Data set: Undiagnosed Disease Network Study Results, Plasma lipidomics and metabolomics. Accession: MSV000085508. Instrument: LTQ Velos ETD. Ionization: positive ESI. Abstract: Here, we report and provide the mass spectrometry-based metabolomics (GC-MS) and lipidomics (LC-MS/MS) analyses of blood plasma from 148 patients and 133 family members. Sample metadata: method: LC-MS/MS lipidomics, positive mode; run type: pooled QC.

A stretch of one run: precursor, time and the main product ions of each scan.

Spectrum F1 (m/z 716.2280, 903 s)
[149.045, 9]
[221.085, 4]
[223.064, 15]
[225.042, 8]
[237.079, 64]
[266.999, 12]
[281.051, 25]
[285.010, 23]
[299.062, 17]
[311.097, 3]
[341.018, 47]
[355.070, 100]
[359.029, 32]
[371.101, 5]
[429.088, 19]

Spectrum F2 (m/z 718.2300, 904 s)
[296.941, 6]
[354.998, 13]
[355.992, 10]
[357.071, 21]
[371.048, 16]
[372.043, 9]
[373.013, 17]
[428.999, 52]
[430.021, 35]
[430.968, 99]
[445.034, 22]
[446.001, 22]
[447.042, 35]
[521.102, 6]
[653.023, 14]
[668.239, 27]
[669.043, 100]
[683.031, 65]

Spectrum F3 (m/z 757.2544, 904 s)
[253.091, 25]
[419.240, 30]
[583.504, 23]
[611.688, 20]
[616.532, 28]
[621.219, 30]
[645.588, 21]
[669.471, 29]
[671.864, 29]
[695.590, 58]
[697.605, 38]
[698.463, 100]
[699.575, 19]
[710.631, 19]
[721.695, 25]
[738.449, 36]
[739.558, 57]
[748.111, 27]

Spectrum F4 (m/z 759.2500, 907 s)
[184.053, 34]
[258.211, 28]
[455.282, 34]
[479.159, 32]
[503.154, 58]
[504.144, 58]
[543.530, 34]
[555.217, 28]
[623.420, 48]
[635.494, 82]
[640.070, 50]
[674.199, 32]
[684.605, 30]
[715.664, 65]
[731.996, 29]
[741.063, 100]
[741.727, 94]
[742.511, 32]

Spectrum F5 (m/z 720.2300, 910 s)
[184.075, 11]
[357.174, 23]
[373.070, 19]
[375.127, 12]
[429.150, 15]
[430.161, 20]
[431.083, 59]
[432.144, 31]
[433.070, 56]
[447.118, 17]
[448.116, 11]
[449.150, 26]
[465.432, 17]
[655.165, 11]
[671.075, 100]
[685.145, 80]
[701.559, 20]
[702.552, 20]

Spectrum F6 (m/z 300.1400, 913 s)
[114.077, 8]
[123.161, 5]
[137.172, 5]
[168.089, 16]
[212.120, 21]
[224.178, 6]
[225.171, 3]
[234.038, 6]
[240.032, 16]
[241.298, 9]
[242.133, 4]
[245.280, 7]
[254.210, 10]
[259.257, 5]
[265.271, 19]
[282.207, 100]
[283.257, 79]
[284.181, 12]

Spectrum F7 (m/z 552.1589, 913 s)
[147.066, 10]
[149.045, 27]
[221.084, 10]
[237.079, 4]
[281.051, 100]
[299.061, 66]
[326.965, 6]
[341.017, 14]
[344.976, 7]
[359.028, 10]
[415.037, 53]
[439.203, 4]
[440.206, 12]
[503.107, 17]

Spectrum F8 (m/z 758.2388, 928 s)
[147.066, 22]
[149.045, 48]
[184.073, 58]
[221.084, 31]
[225.042, 14]
[266.998, 12]
[281.051, 42]
[285.011, 12]
[297.046, 100]
[299.062, 23]
[341.016, 31]
[344.974, 14]
[355.070, 59]
[359.029, 29]
[371.069, 12]
[415.037, 36]
[460.953, 47]
[475.002, 34]

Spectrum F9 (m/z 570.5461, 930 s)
[121.095, 5]
[123.092, 5]
[125.083, 4]
[135.104, 11]
[137.013, 7]
[149.078, 7]
[151.061, 3]
[158.183, 3]
[163.045, 4]
[207.118, 6]
[225.139, 46]
[254.288, 19]
[271.294, 6]
[272.275, 100]
[328.302, 18]
[371.286, 4]
[496.593, 14]
[553.448, 9]

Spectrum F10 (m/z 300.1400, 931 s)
[84.095, 19]
[109.125, 13]
[139.843, 11]
[144.095, 9]
[153.008, 20]
[157.009, 15]
[164.018, 16]
[168.005, 11]
[169.060, 12]
[183.938, 13]
[202.189, 10]
[212.099, 28]
[223.976, 9]
[225.165, 15]
[240.005, 30]
[265.146, 11]
[282.145, 100]
[283.106, 79]

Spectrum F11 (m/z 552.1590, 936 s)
[147.066, 9]
[149.045, 28]
[163.061, 6]
[167.055, 3]
[221.084, 10]
[237.080, 7]
[281.051, 100]
[299.062, 66]
[326.966, 5]
[341.018, 13]
[344.977, 7]
[359.029, 9]
[415.037, 56]
[503.108, 18]

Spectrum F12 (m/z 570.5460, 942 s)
[121.052, 5]
[123.080, 5]
[135.036, 9]
[149.094, 5]
[153.166, 4]
[207.201, 4]
[225.157, 41]
[272.295, 100]
[273.297, 6]
[328.333, 12]
[371.349, 5]
[458.208, 7]
[496.544, 15]
[513.286, 14]
[514.249, 78]
[515.290, 8]
[552.344, 6]
[553.479, 20]

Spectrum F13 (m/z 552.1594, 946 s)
[147.066, 9]
[149.045, 26]
[163.061, 6]
[167.056, 3]
[221.084, 10]
[237.079, 7]
[281.051, 100]
[299.062, 60]
[326.967, 6]
[341.017, 13]
[344.976, 7]
[359.029, 9]
[415.037, 56]
[503.108, 18]

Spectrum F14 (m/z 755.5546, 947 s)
[95.085, 5]
[125.000, 3]
[184.073, 98]
[185.077, 12]
[225.221, 7]
[272.296, 8]
[299.258, 4]
[346.333, 4]
[359.329, 5]
[570.547, 100]

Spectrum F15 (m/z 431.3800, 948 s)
[162.998, 10]
[164.122, 12]
[165.015, 100]
[166.010, 72]
[166.985, 62]
[191.061, 10]
[192.031, 8]
[193.038, 7]
[205.068, 19]
[206.054, 16]
[207.046, 16]
[219.102, 10]
[220.069, 9]
[221.072, 10]
[402.267, 34]
[403.289, 29]
[412.325, 27]
[413.285, 49]

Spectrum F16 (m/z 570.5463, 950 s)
[120.965, 4]
[123.076, 5]
[134.977, 9]
[136.998, 7]
[148.964, 6]
[150.993, 3]
[158.080, 3]
[163.137, 3]
[207.109, 4]
[225.110, 42]
[254.202, 21]
[271.188, 7]
[272.220, 100]
[328.238, 14]
[496.411, 14]
[514.400, 4]
[553.329, 5]

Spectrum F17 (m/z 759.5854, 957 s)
[281.163, 37]
[282.114, 42]
[429.151, 27]
[503.054, 37]
[504.135, 36]
[570.617, 18]
[572.517, 28]
[573.520, 37]
[574.495, 24]
[618.575, 29]
[619.231, 25]
[629.508, 23]
[697.797, 35]
[699.520, 77]
[700.458, 63]
[701.437, 38]
[741.655, 100]
[742.614, 31]

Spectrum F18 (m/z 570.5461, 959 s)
[121.019, 4]
[123.017, 4]
[135.068, 11]
[137.046, 5]
[149.034, 6]
[153.054, 3]
[162.968, 6]
[207.161, 5]
[225.102, 44]
[254.191, 20]
[271.277, 7]
[272.200, 100]
[328.251, 17]
[496.402, 15]
[514.452, 4]

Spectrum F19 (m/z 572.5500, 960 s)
[123.061, 7]
[135.061, 14]
[136.044, 8]
[137.041, 9]
[149.058, 9]
[151.087, 6]
[172.149, 6]
[225.152, 53]
[226.194, 41]
[254.305, 23]
[255.281, 22]
[272.292, 97]
[273.297, 100]
[274.275, 15]
[328.321, 14]
[329.331, 19]
[497.514, 21]
[498.569, 7]

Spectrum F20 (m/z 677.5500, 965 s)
[184.008, 100]
[184.989, 36]
[186.004, 14]
[659.477, 15]

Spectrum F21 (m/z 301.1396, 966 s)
[172.974, 3]
[206.150, 3]
[240.222, 100]
[241.050, 7]
[245.112, 11]
[283.163, 13]
[284.149, 3]

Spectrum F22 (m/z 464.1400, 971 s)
[93.002, 3]
[108.917, 3]
[147.066, 8]
[149.045, 19]
[151.042, 4]
[326.979, 3]
[341.015, 19]
[342.019, 20]
[343.015, 100]
[346.386, 3]
[359.029, 10]
[360.027, 10]
[361.026, 73]
[363.437, 3]
[431.088, 32]
[449.273, 4]

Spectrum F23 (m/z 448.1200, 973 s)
[147.066, 7]
[148.064, 5]
[149.045, 24]
[149.062, 5]
[150.044, 10]
[151.042, 16]
[167.055, 4]
[225.059, 4]
[226.044, 7]
[227.039, 4]
[327.984, 6]
[341.005, 6]
[342.018, 22]
[343.015, 38]
[344.016, 100]
[360.029, 15]
[361.026, 28]
[362.026, 69]

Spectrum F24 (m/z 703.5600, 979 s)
[184.043, 100]
[185.037, 31]
[186.009, 13]
[684.789, 3]
[685.551, 12]

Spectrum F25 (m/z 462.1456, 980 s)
[112.902, 5]
[144.945, 5]
[149.044, 19]
[187.981, 5]
[225.043, 7]
[288.187, 5]
[324.960, 8]
[341.017, 36]
[342.018, 100]
[342.194, 4]
[342.207, 4]
[359.029, 25]
[360.029, 66]
[430.089, 28]

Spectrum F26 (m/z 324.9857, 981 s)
[98.952, 8]
[113.061, 8]
[120.841, 6]
[123.100, 8]
[169.117, 7]
[187.201, 9]
[207.009, 8]
[210.085, 12]
[220.106, 10]
[239.061, 10]
[250.905, 22]
[264.144, 6]
[265.157, 6]
[267.223, 19]
[271.091, 12]
[293.253, 7]
[306.363, 19]
[307.256, 100]

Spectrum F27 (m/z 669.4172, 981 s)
[367.383, 4]
[368.398, 3]
[378.260, 4]
[425.314, 4]
[490.963, 4]
[539.239, 4]
[541.452, 4]
[543.513, 6]
[544.489, 12]
[545.464, 12]
[560.848, 3]
[609.428, 7]
[611.260, 100]
[650.632, 7]
[651.531, 23]
[652.342, 6]
[653.465, 4]
[660.467, 5]

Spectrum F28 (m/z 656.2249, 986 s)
[237.028, 19]
[311.061, 4]
[371.042, 3]
[606.460, 11]
[607.090, 100]

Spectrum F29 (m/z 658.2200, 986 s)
[163.060, 6]
[237.079, 100]
[238.080, 30]
[239.076, 42]
[311.098, 5]
[313.095, 4]

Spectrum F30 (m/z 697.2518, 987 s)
[263.254, 3]
[514.414, 7]
[516.413, 25]
[517.478, 23]
[534.525, 15]
[535.501, 7]
[638.398, 100]
[639.375, 5]
[649.487, 4]
[678.407, 4]
[679.347, 9]
[680.461, 8]

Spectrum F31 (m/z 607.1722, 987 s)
[147.066, 4]
[149.045, 19]
[163.060, 100]
[181.071, 18]
[207.032, 7]
[221.084, 10]
[223.028, 3]
[225.043, 17]
[237.079, 60]
[241.038, 4]
[281.051, 31]
[297.046, 4]
[299.062, 20]
[311.098, 24]
[341.018, 6]
[355.070, 4]
[359.028, 4]
[385.117, 4]

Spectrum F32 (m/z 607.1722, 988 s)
[132.973, 8]
[148.979, 7]
[162.986, 87]
[180.930, 4]
[207.014, 5]
[237.054, 100]
[281.039, 5]
[311.109, 87]
[355.092, 4]
[385.060, 83]
[429.034, 4]

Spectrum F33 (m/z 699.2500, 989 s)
[184.082, 15]
[193.043, 39]
[217.019, 24]
[263.707, 12]
[467.260, 16]
[557.423, 19]
[558.682, 11]
[585.620, 12]
[611.793, 15]
[612.430, 27]
[627.446, 12]
[638.354, 15]
[639.536, 100]
[640.513, 69]
[641.292, 21]
[664.391, 19]
[680.438, 56]
[681.380, 18]

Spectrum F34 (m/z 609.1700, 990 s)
[149.045, 20]
[163.060, 100]
[164.060, 15]
[165.057, 22]
[181.071, 20]
[221.085, 8]
[225.043, 14]
[237.079, 49]
[238.079, 11]
[239.076, 20]
[281.051, 17]
[282.051, 8]
[283.049, 13]
[299.062, 12]
[301.059, 10]
[311.097, 16]
[312.099, 6]
[313.095, 12]

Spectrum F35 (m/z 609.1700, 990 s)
[132.916, 12]
[148.950, 7]
[162.946, 100]
[163.943, 28]
[164.962, 26]
[180.987, 6]
[236.990, 85]
[237.996, 31]
[238.963, 51]
[281.038, 5]
[283.045, 5]
[311.022, 67]
[312.026, 30]
[312.997, 57]
[385.131, 37]
[386.036, 24]
[387.026, 78]
[431.117, 8]

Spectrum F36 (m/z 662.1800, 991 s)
[238.049, 3]
[239.075, 8]
[241.046, 4]
[611.075, 4]
[612.325, 15]
[613.119, 100]

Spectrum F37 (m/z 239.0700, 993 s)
[105.086, 5]
[113.071, 10]
[121.043, 4]
[126.844, 16]
[129.003, 6]
[133.047, 47]
[149.188, 3]
[161.063, 10]
[163.140, 7]
[165.141, 4]
[166.076, 10]
[179.084, 9]
[181.058, 33]
[193.036, 10]
[203.155, 7]
[209.005, 5]
[221.066, 100]
[222.118, 5]

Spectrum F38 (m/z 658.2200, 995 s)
[163.060, 6]
[237.079, 100]
[238.080, 30]
[239.076, 41]
[311.098, 5]
[313.095, 4]

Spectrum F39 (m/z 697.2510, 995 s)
[213.057, 4]
[227.247, 8]
[361.246, 9]
[481.325, 4]
[504.437, 14]
[514.550, 12]
[517.428, 16]
[567.628, 5]
[599.693, 7]
[625.357, 8]
[638.485, 100]
[639.428, 8]
[652.911, 6]
[658.774, 10]
[660.463, 4]
[669.357, 5]
[679.297, 29]
[680.564, 6]

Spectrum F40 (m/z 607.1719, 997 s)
[147.065, 5]
[149.045, 19]
[163.060, 100]
[181.071, 17]
[207.032, 8]
[221.084, 10]
[225.043, 17]
[237.079, 59]
[241.037, 4]
[281.051, 30]
[297.045, 4]
[299.061, 19]
[311.098, 23]
[341.018, 5]
[355.070, 4]
[359.028, 5]
[385.117, 5]
[415.037, 3]

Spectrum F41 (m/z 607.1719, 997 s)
[132.963, 6]
[148.956, 6]
[163.013, 81]
[181.009, 3]
[207.014, 3]
[237.091, 100]
[281.104, 5]
[311.104, 89]
[384.017, 3]
[385.114, 70]
[429.175, 4]
[551.283, 4]

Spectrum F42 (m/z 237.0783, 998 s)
[104.026, 54]
[105.100, 10]
[109.145, 6]
[121.106, 11]
[122.078, 17]
[123.163, 33]
[139.011, 17]
[163.089, 5]
[167.112, 7]
[167.909, 10]
[172.146, 7]
[177.139, 5]
[179.174, 49]
[190.960, 8]
[201.232, 5]
[207.087, 17]
[219.264, 100]
[220.210, 60]

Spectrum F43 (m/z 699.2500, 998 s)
[282.090, 28]
[297.104, 41]
[298.188, 17]
[299.935, 20]
[355.103, 100]
[356.112, 56]
[453.423, 30]
[458.994, 28]
[510.337, 44]
[576.390, 24]
[578.241, 32]
[611.303, 21]
[639.334, 34]
[640.391, 27]
[641.537, 15]
[678.166, 41]
[680.597, 56]
[690.030, 27]

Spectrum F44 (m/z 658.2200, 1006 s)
[163.060, 7]
[237.079, 100]
[238.080, 30]
[239.076, 44]
[311.098, 4]
[313.096, 4]

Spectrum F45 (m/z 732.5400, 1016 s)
[183.999, 100]
[185.045, 30]
[186.031, 11]
[591.460, 10]

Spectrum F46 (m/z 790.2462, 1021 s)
[147.066, 5]
[149.045, 16]
[184.073, 57]
[207.032, 4]
[221.084, 5]
[223.063, 16]
[225.043, 11]
[237.079, 74]
[266.999, 17]
[281.051, 42]
[285.010, 25]
[299.061, 26]
[341.018, 44]
[355.070, 100]
[359.029, 32]
[371.100, 4]
[415.038, 9]
[429.089, 12]

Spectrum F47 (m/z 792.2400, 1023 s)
[124.999, 4]
[149.044, 3]
[184.073, 100]
[237.079, 12]
[281.051, 5]
[283.048, 4]
[285.008, 4]
[341.017, 5]
[343.015, 4]
[355.070, 11]
[356.071, 6]
[357.068, 7]
[359.028, 4]

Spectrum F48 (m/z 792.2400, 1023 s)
[184.105, 39]
[281.106, 16]
[355.052, 12]
[356.117, 13]
[371.078, 17]
[373.156, 11]
[429.030, 25]
[430.044, 17]
[431.126, 33]
[445.059, 12]
[447.098, 19]
[503.086, 37]
[504.060, 26]
[505.036, 73]
[521.127, 17]
[742.306, 28]
[743.116, 100]
[757.231, 39]

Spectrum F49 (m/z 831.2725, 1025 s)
[184.011, 100]
[185.006, 10]
[250.232, 7]
[488.482, 9]
[489.560, 4]
[501.972, 4]
[506.492, 9]
[507.431, 4]
[668.707, 6]
[771.516, 17]
[772.527, 23]
[813.749, 4]

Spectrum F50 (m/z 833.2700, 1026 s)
[184.004, 34]
[355.039, 27]
[356.058, 29]
[475.957, 27]
[489.066, 28]
[490.027, 42]
[636.030, 43]
[710.340, 24]
[712.086, 51]
[727.872, 100]
[742.150, 40]
[772.370, 19]
[773.572, 76]
[774.496, 23]
[790.284, 25]
[805.581, 20]
[814.726, 37]
[815.609, 44]

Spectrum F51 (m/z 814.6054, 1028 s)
[146.982, 35]
[184.073, 25]
[513.235, 4]
[609.487, 21]
[631.470, 100]
[755.462, 16]
[796.589, 4]

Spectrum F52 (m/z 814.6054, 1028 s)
[631.368, 13]
[632.459, 4]
[754.486, 4]
[755.390, 92]
[756.450, 100]
[782.596, 7]
[796.344, 3]

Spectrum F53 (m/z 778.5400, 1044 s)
[146.982, 56]
[573.488, 31]
[595.470, 100]
[719.462, 52]
[778.536, 28]

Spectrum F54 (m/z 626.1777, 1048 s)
[149.045, 6]
[163.060, 4]
[221.084, 16]
[237.079, 26]
[239.095, 5]
[266.999, 5]
[281.051, 12]
[285.010, 9]
[299.062, 9]
[355.070, 100]
[371.065, 4]
[400.984, 8]
[415.037, 8]

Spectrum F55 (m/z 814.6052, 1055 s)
[125.000, 7]
[142.828, 6]
[184.073, 100]
[248.980, 5]
[250.065, 5]
[267.895, 5]
[326.402, 5]
[366.433, 6]
[502.330, 48]
[503.333, 22]
[504.351, 10]
[505.349, 9]
[524.316, 8]
[525.325, 7]
[526.116, 6]
[526.319, 11]
[552.545, 5]
[647.554, 6]

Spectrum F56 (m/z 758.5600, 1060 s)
[183.954, 100]
[184.940, 28]
[185.953, 11]

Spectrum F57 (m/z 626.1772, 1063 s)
[149.045, 8]
[163.061, 8]
[221.084, 19]
[237.080, 26]
[239.095, 5]
[266.999, 6]
[281.051, 16]
[285.010, 10]
[299.062, 10]
[355.070, 100]
[371.065, 8]
[400.985, 11]
[415.037, 9]
[418.995, 3]
[489.056, 3]

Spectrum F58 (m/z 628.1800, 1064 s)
[149.045, 4]
[163.060, 9]
[221.084, 14]
[223.081, 6]
[237.079, 24]
[238.080, 7]
[239.076, 10]
[281.051, 9]
[283.048, 8]
[299.062, 7]
[301.059, 5]
[355.070, 60]
[356.070, 39]
[357.067, 100]
[373.061, 6]
[402.982, 7]
[417.035, 8]
[491.054, 7]

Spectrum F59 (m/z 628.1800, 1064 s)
[237.051, 71]
[238.049, 27]
[239.024, 37]
[341.236, 11]
[355.010, 56]
[356.028, 40]
[357.015, 100]
[373.001, 4]
[576.941, 4]
[578.318, 24]
[579.076, 79]
[595.029, 34]
[609.742, 6]
[610.994, 41]

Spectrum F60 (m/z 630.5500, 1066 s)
[163.070, 13]
[175.066, 12]
[237.019, 16]
[238.029, 12]
[239.037, 25]
[267.114, 19]
[271.212, 17]
[289.140, 25]
[341.238, 13]
[345.229, 100]
[346.224, 30]
[357.008, 34]
[358.007, 18]
[358.992, 23]
[555.477, 13]
[580.901, 44]
[597.093, 14]
[612.879, 23]

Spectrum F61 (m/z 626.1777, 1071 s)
[149.045, 6]
[163.060, 7]
[221.084, 16]
[237.079, 22]
[239.095, 5]
[266.999, 4]
[281.051, 15]
[285.010, 7]
[299.062, 9]
[355.070, 100]
[371.065, 7]
[400.984, 9]
[415.037, 9]
[489.055, 4]

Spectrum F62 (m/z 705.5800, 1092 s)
[184.073, 100]
[185.077, 26]
[186.078, 11]

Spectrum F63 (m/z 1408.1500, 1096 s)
[686.513, 3]
[702.907, 7]
[703.566, 93]
[704.508, 100]
[705.498, 19]
[717.535, 4]
[718.503, 4]
[886.525, 56]
[887.537, 81]
[888.527, 19]

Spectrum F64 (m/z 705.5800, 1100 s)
[125.000, 3]
[184.073, 100]
[185.077, 26]
[186.078, 11]

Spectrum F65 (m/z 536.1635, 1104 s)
[147.066, 15]
[149.045, 46]
[167.055, 5]
[221.084, 13]
[223.064, 10]
[225.043, 3]
[239.095, 4]
[281.051, 100]
[299.062, 64]
[326.966, 13]
[341.018, 15]
[344.976, 14]
[359.029, 10]
[415.037, 52]
[503.108, 4]

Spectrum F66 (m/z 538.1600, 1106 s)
[147.066, 25]
[149.045, 73]
[151.042, 20]
[221.084, 16]
[223.066, 13]
[281.051, 86]
[282.052, 38]
[283.048, 100]
[299.062, 57]
[300.062, 26]
[301.059, 61]
[328.963, 20]
[343.015, 22]
[346.974, 18]
[361.027, 15]
[415.036, 12]
[416.037, 14]
[417.035, 89]

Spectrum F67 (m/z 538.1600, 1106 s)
[280.975, 8]
[281.983, 5]
[282.968, 11]
[504.983, 46]
[520.983, 100]

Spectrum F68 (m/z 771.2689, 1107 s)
[183.998, 100]
[185.000, 5]
[711.387, 28]
[712.400, 11]

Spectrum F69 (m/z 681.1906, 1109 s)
[149.045, 10]
[163.060, 27]
[181.071, 5]
[221.084, 9]
[225.043, 6]
[237.079, 100]
[281.051, 12]
[299.061, 8]
[311.097, 5]
[355.069, 7]

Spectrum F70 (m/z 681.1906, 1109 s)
[162.965, 10]
[207.034, 7]
[223.011, 3]
[237.033, 100]
[311.084, 12]
[385.032, 13]
[459.067, 12]

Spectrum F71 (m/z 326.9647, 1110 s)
[169.035, 14]
[177.183, 54]
[181.082, 74]
[196.905, 75]
[221.093, 46]
[235.157, 14]
[239.262, 20]
[263.128, 29]
[267.115, 68]
[272.209, 31]
[294.323, 61]
[309.267, 100]

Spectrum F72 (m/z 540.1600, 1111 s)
[147.065, 18]
[149.045, 55]
[151.041, 37]
[281.051, 29]
[282.051, 28]
[283.048, 100]
[284.049, 37]
[285.046, 38]
[299.061, 17]
[300.062, 16]
[301.059, 69]
[302.060, 23]
[303.056, 28]
[346.973, 15]
[348.971, 14]
[417.034, 25]
[418.035, 21]
[419.032, 75]

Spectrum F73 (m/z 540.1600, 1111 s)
[282.206, 3]
[283.089, 10]
[284.100, 6]
[285.148, 6]
[506.371, 5]
[507.098, 43]
[522.271, 9]
[523.123, 100]

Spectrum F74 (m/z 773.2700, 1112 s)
[184.074, 100]
[185.021, 27]
[186.115, 13]
[385.106, 5]
[386.131, 4]
[388.241, 7]
[389.364, 9]
[480.474, 10]
[555.376, 7]
[588.376, 5]
[589.645, 9]
[712.342, 9]
[713.334, 56]
[714.524, 20]
[728.445, 6]
[754.726, 5]
[755.863, 10]
[756.582, 7]
